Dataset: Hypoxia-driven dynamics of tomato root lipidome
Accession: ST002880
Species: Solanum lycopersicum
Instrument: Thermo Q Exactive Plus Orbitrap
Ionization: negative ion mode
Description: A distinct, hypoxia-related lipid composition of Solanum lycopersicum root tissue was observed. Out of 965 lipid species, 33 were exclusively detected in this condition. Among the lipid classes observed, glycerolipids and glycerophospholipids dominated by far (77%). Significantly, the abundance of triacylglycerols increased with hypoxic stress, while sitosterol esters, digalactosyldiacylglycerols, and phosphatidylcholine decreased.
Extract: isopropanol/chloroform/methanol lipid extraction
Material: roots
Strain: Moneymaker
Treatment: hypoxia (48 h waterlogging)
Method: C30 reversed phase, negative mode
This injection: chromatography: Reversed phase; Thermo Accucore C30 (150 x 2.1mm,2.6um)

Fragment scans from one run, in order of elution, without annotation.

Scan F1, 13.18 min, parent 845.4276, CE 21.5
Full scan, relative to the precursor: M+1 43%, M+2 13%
strong (>30%): 845.4236
medium (5-30%): 68.9641 68.9683 93.9393 754.3854 827.4195
weak (<5%): 116.9266 172.9534 236.9249 423.2908 459.1234 501.0390 800.5149 809.4084

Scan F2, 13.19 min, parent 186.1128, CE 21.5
strong (>30%): 125.0959 186.1127
medium (5-30%): 142.8971 158.8917

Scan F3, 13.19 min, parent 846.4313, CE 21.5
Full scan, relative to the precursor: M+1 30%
strong (>30%): 846.4279
medium (5-30%): 94.0501 755.3941 828.4298
weak (<5%): 94.0449 116.0471 203.0405

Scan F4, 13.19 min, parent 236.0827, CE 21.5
strong (>30%): 70.9019 176.0240 178.0398
medium (5-30%): 74.8947 91.9301 103.9187 123.1489 144.8605 174.0091 236.0838

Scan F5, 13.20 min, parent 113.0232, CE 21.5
strong (>30%): 68.9942

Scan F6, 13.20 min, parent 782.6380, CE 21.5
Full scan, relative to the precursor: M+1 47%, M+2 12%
strong (>30%): 722.6167
medium (5-30%): 80.2931

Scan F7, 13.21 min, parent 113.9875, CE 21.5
strong (>30%): 68.9943 69.9977 97.9300
medium (5-30%): 113.9873

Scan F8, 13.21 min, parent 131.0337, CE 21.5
strong (>30%): 87.0437 113.9247
medium (5-30%): 51.9572 76.0707 76.1011 85.0643 98.9377 99.9246 131.0336

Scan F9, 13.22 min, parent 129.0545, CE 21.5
strong (>30%): 85.0281 99.9243 129.0545
medium (5-30%): 94.1307 101.0234

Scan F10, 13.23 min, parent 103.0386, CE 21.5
strong (>30%): 57.0331 59.0486 103.0385
medium (5-30%): 100.9245

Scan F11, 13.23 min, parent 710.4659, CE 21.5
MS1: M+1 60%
strong (>30%): 115.9193 158.9744
medium (5-30%): 100.9321 156.9803
weak (<5%): 113.9248 556.6049

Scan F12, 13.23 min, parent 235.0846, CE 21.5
strong (>30%): 90.9321 145.0158 146.9588
medium (5-30%): 72.9913 101.0909 128.9845 173.0110 175.1124

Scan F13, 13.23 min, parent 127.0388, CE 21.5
strong (>30%): 58.4273 83.0487 97.2677 99.4990 104.9636
medium (5-30%): 50.6319 94.8202

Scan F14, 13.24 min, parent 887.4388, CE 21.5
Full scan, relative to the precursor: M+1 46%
strong (>30%): 535.2141 579.2021 795.4226
medium (5-30%): 126.9704 214.0476 219.2186 270.9656 533.1998 551.2049 600.9896 635.9170
weak (<5%): 116.0140

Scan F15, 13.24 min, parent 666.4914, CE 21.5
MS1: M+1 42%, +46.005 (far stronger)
strong (>30%): 112.9842
medium (5-30%): 68.9942 377.2092
weak (<5%): 152.9944 241.2174

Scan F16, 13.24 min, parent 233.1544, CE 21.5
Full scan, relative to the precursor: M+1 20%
strong (>30%): 233.1541
weak (<5%): 58.9779 83.0487 159.0648 188.9408

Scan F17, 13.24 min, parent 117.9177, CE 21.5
strong (>30%): 99.9243 117.9177
medium (5-30%): 100.9242 101.9227

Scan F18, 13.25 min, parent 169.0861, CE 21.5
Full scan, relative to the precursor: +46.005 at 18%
strong (>30%): 125.0959 169.0863
medium (5-30%): 71.0488 125.0602
weak (<5%): 51.9816 78.0861 141.1681

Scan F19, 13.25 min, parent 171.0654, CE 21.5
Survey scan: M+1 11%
strong (>30%): 70.0342 127.0751 171.0654
medium (5-30%): 99.0806 109.0642 127.1115 142.1226

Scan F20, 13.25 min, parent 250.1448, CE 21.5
strong (>30%): 250.1446
medium (5-30%): 134.9862
weak (<5%): 166.0694 204.9791

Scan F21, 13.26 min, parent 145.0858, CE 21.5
strong (>30%): 100.9322 115.9194
medium (5-30%): 83.0488 101.0593 101.9323 116.9195 116.9274
weak (<5%): 99.9242 145.0858

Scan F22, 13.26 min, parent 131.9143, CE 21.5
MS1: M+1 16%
strong (>30%): 115.9193
medium (5-30%): 99.9242 100.9320

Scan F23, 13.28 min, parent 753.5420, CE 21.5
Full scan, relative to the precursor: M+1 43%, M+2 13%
strong (>30%): 377.2097 666.5097
medium (5-30%): 68.9618 74.0588 78.9576 152.9948 241.2170 288.2928 395.2198 424.2850 753.5416
weak (<5%): 68.9661

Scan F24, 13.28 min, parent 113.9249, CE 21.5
strong (>30%): 68.9942 69.9976 113.9249
medium (5-30%): 97.9297
weak (<5%): 53.0273 59.0485

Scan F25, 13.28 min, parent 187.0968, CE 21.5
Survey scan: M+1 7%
strong (>30%): 125.0959 187.0969
medium (5-30%): 142.8968 143.8981 158.8918 159.8929
weak (<5%): 74.9834 99.9244 125.0600 126.0994 143.0701 143.1071 169.0864 184.9185

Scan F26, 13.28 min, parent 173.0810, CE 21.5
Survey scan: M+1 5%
strong (>30%): 111.0802 173.0811
medium (5-30%): 99.9244 116.9272 129.0912
weak (<5%): 59.0122 115.9199 129.0541 131.0663

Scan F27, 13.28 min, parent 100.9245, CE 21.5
strong (>30%): 100.9246
weak (<5%): 72.9076 83.9293

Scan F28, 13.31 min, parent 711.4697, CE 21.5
strong (>30%): 115.9194 158.9744 159.9748
medium (5-30%): 100.9322 101.9322 116.9195 277.2166 279.2335
weak (<5%): 255.2323 549.5081

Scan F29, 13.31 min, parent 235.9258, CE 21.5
strong (>30%): 176.0240 178.0400
medium (5-30%): 91.9300 98.9122 103.9188 174.0081 203.9756

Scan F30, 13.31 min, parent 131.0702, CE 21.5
strong (>30%): 87.0436 99.9243 113.9249 131.0703
medium (5-30%): 50.0658 59.0122 85.0644

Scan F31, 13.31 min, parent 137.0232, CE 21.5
strong (>30%): 93.0333 137.0231

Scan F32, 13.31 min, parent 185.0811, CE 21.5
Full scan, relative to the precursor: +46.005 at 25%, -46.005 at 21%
strong (>30%): 125.0958 140.8988 141.0908 156.8940 185.0810
medium (5-30%): 90.8741 123.0801

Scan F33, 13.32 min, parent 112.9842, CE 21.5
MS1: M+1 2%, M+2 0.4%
strong (>30%): 68.9942
medium (5-30%): 112.9843

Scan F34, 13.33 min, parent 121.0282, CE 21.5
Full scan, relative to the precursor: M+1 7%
strong (>30%): 121.0282
medium (5-30%): 69.3978 69.4018
weak (<5%): 51.8845 66.6258 74.7215 94.0281 94.2612 97.2665

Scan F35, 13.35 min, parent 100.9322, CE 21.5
strong (>30%): 100.9322
weak (<5%): 83.9294

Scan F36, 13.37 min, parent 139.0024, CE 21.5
strong (>30%): 111.0074 139.0026

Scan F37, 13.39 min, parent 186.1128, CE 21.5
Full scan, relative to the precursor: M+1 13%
strong (>30%): 125.0959 186.1127
medium (5-30%): 71.0518 71.0560 142.8969 158.8916
weak (<5%): 52.0578 158.8605

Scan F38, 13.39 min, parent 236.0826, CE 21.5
strong (>30%): 176.0242 178.0399
medium (5-30%): 91.9301 103.9189 151.0993 183.0863 211.0363 236.0830

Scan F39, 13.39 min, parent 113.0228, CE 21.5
strong (>30%): 68.9942

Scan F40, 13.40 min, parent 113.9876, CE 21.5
strong (>30%): 68.9942 69.9976
medium (5-30%): 97.9297 113.9876
weak (<5%): 53.0546 59.0489 111.0756

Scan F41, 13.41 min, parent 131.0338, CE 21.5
strong (>30%): 71.0199 87.0437 113.9250 131.0336
medium (5-30%): 59.0120 79.9631 85.0645 99.9244 113.0226

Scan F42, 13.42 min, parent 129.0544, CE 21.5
strong (>30%): 85.0281 99.9242 101.0228 114.8910

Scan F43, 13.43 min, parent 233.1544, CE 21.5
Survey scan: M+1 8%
strong (>30%): 233.1541
weak (<5%): 67.9432 83.0486 116.9272 159.0651 163.1669 188.9416 192.2057

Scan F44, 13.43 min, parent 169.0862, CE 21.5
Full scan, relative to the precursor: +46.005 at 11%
strong (>30%): 125.0959 169.0862
medium (5-30%): 69.9733 69.9776 71.0486 125.0597
weak (<5%): 77.0941

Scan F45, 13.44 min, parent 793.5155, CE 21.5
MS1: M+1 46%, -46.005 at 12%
strong (>30%): 793.5152
weak (<5%): 173.9135 255.2549 286.3538 352.8193 441.9542 556.1237

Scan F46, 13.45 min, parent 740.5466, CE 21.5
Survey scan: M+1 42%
strong (>30%): 288.2927 740.5467
medium (5-30%): 152.9948 241.2171
weak (<5%): 277.2172 278.2211 279.2294 280.2362 377.2105 451.2478 469.2576

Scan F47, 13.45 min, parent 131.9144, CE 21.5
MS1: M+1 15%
strong (>30%): 115.9194
medium (5-30%): 99.9241
weak (<5%): 100.9321

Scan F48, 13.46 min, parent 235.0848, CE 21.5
strong (>30%): 90.9318 106.9272 145.0157 146.9585 173.0113
medium (5-30%): 68.8911 74.9553 89.9241 99.0401

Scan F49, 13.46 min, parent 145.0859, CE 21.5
strong (>30%): 100.9322 115.9194
medium (5-30%): 83.0487 99.9244 101.0593 116.9193
weak (<5%): 101.9326 116.9275 145.0859

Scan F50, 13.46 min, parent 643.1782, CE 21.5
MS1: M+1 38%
strong (>30%): 115.9194 158.9744
medium (5-30%): 74.9946 100.9323 115.9261 512.5258 531.1002 625.9983

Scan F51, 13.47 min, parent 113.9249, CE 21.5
strong (>30%): 68.9942 69.9976 113.9249
medium (5-30%): 97.9298

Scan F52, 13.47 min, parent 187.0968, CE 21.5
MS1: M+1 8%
strong (>30%): 125.0959 187.0969
medium (5-30%): 142.8970 143.8979 158.8920 159.8930
weak (<5%): 59.0122 126.0994 143.0698 143.1067 169.0864

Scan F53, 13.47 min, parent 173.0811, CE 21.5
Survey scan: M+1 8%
strong (>30%): 111.0802 173.0810
medium (5-30%): 59.0123 99.9242 115.9196 116.9270
weak (<5%): 57.0330 83.0125 87.9883 120.9324 122.9715 127.1122 129.0546 129.0908

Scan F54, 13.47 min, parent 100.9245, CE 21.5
strong (>30%): 99.9243 100.9246 100.9322
weak (<5%): 100.9669 101.0230

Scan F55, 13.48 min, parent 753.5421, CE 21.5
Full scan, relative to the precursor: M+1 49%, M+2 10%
strong (>30%): 377.2098 666.5098 753.5417
medium (5-30%): 74.0584 78.9576 152.9944 241.2174 288.2931 395.2201 424.2858
weak (<5%): 125.0959 277.2175 287.7613 442.2925

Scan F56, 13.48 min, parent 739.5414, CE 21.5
strong (>30%): 277.2173 278.2208 279.2329 280.2363 281.2487 287.2863
medium (5-30%): 152.9951 241.2169 282.2522 288.2928 477.2802
weak (<5%): 140.0105 377.2106 476.2798

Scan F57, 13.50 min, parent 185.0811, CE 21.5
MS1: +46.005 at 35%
strong (>30%): 140.8989 141.0909 156.8938 185.0807
medium (5-30%): 123.0801 125.0959 134.8742

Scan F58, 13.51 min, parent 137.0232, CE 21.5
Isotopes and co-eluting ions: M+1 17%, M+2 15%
strong (>30%): 93.0331 137.0232
medium (5-30%): 124.8513

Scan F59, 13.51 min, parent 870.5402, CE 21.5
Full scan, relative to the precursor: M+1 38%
strong (>30%): 115.9194 158.9744
medium (5-30%): 100.9322
weak (<5%): 112.9843

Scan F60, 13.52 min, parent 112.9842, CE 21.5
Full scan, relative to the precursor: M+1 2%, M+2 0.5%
strong (>30%): 68.9942
medium (5-30%): 112.9842

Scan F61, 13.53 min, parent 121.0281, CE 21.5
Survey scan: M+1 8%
strong (>30%): 121.0282
weak (<5%): 63.0159 71.9669 94.0284

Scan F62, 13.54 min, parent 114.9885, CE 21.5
strong (>30%): 99.9243
medium (5-30%): 68.9942 97.9299
weak (<5%): 114.9883

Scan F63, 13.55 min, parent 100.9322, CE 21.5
strong (>30%): 99.9243 100.9246 100.9322
weak (<5%): 100.9664

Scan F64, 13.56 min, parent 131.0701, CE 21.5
strong (>30%): 87.0437 99.9243 113.9249
medium (5-30%): 85.0645 98.9377 131.0700

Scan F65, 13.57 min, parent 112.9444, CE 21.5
strong (>30%): 68.9943

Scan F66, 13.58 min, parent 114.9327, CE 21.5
strong (>30%): 99.9244 114.9327
medium (5-30%): 68.9943 97.9299

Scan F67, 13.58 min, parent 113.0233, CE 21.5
strong (>30%): 68.9942

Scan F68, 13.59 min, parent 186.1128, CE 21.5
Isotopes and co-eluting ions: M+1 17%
strong (>30%): 125.0958 186.1126
medium (5-30%): 142.8971 158.8918
weak (<5%): 97.0642 142.0945 143.1061

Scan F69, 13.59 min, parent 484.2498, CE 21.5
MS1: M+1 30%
strong (>30%): 99.9243 115.9195 144.9227 439.2522
medium (5-30%): 100.9322

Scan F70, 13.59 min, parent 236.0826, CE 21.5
strong (>30%): 176.0244 178.0400
medium (5-30%): 91.9298 103.9187 144.0055 170.1096 236.0853

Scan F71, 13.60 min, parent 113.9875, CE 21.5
strong (>30%): 68.9942 69.9976
medium (5-30%): 97.9298 113.9873
weak (<5%): 59.0487

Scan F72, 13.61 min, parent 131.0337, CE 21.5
strong (>30%): 87.0437 99.9243 113.9249
medium (5-30%): 51.9074 69.0330 85.0645 93.8729 131.0340

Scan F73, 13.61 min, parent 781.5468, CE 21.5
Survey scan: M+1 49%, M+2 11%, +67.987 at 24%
strong (>30%): 781.5485
medium (5-30%): 269.2485 277.2168 278.2197 279.2336 295.2642 296.2688 511.2921
weak (<5%): 91.9499 96.9691 113.0233 176.9794 318.1360 552.7743

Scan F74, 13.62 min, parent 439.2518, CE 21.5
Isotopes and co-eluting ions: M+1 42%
strong (>30%): 439.2519
weak (<5%): 63.9731 83.0490 109.8731 112.9837 116.9272 290.8534

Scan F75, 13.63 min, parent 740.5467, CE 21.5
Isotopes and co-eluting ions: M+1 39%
strong (>30%): 288.2927 740.5470
medium (5-30%): 152.9948 241.2170
weak (<5%): 377.2098 451.2457 469.2567

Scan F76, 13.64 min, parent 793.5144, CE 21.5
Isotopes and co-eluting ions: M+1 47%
strong (>30%): 793.5143
weak (<5%): 475.5400 491.5934 525.3668 534.6244 784.8810

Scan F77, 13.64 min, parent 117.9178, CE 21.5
strong (>30%): 99.9243 117.9177
medium (5-30%): 100.9244
weak (<5%): 101.9225

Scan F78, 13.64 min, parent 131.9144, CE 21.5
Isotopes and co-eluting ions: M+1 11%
strong (>30%): 115.9194
medium (5-30%): 99.9244 100.9322

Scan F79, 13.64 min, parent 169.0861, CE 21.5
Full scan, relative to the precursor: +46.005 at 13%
strong (>30%): 125.0959 169.0862
medium (5-30%): 71.0487 125.0595
weak (<5%): 55.9351 69.0329 97.0641

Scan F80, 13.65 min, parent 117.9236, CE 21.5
strong (>30%): 99.9243 117.9272
medium (5-30%): 100.9245
weak (<5%): 101.9226

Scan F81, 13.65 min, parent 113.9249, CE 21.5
strong (>30%): 68.9943 69.9976 113.9249
medium (5-30%): 97.9298
weak (<5%): 59.0486

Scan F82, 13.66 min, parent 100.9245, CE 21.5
strong (>30%): 99.9244 100.9246 100.9322
weak (<5%): 100.9633

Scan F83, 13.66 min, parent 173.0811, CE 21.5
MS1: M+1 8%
strong (>30%): 111.0802 173.0811
medium (5-30%): 59.0124 99.9244 115.9195 116.9272 127.1111 129.0909
weak (<5%): 99.9314 100.9326

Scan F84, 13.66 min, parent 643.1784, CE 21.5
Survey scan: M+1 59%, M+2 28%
strong (>30%): 115.9194 158.9745
medium (5-30%): 100.9322
weak (<5%): 363.1881

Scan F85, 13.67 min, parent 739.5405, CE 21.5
strong (>30%): 70.0355 279.2333 287.2862 739.5377
medium (5-30%): 241.2169 277.2170 278.2200 280.2367 288.2927
weak (<5%): 152.9948 158.9741 281.2475 377.2075 451.2481

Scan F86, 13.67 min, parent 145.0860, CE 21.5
strong (>30%): 100.9322 115.9194
medium (5-30%): 83.0489 99.9245 101.9322 116.9195
weak (<5%): 101.0595 116.9272

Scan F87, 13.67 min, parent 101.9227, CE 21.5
strong (>30%): 99.9243 101.9226

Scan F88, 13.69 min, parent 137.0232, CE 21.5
strong (>30%): 93.0331 137.0231
medium (5-30%): 56.9841 75.9513 93.0842 135.1225

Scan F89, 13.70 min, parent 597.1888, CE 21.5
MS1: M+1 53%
strong (>30%): 115.9194 158.9745
medium (5-30%): 100.9323 112.9841 284.1165 467.6697 550.4757
weak (<5%): 95.0853 103.9399

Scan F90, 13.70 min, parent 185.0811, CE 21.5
strong (>30%): 140.8989 141.0911 156.8938 185.0810
medium (5-30%): 123.0803 125.0960 138.8897 156.9855 170.0999

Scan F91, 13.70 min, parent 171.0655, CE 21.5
strong (>30%): 127.0750 171.0649
medium (5-30%): 115.9182 127.1112 127.8413
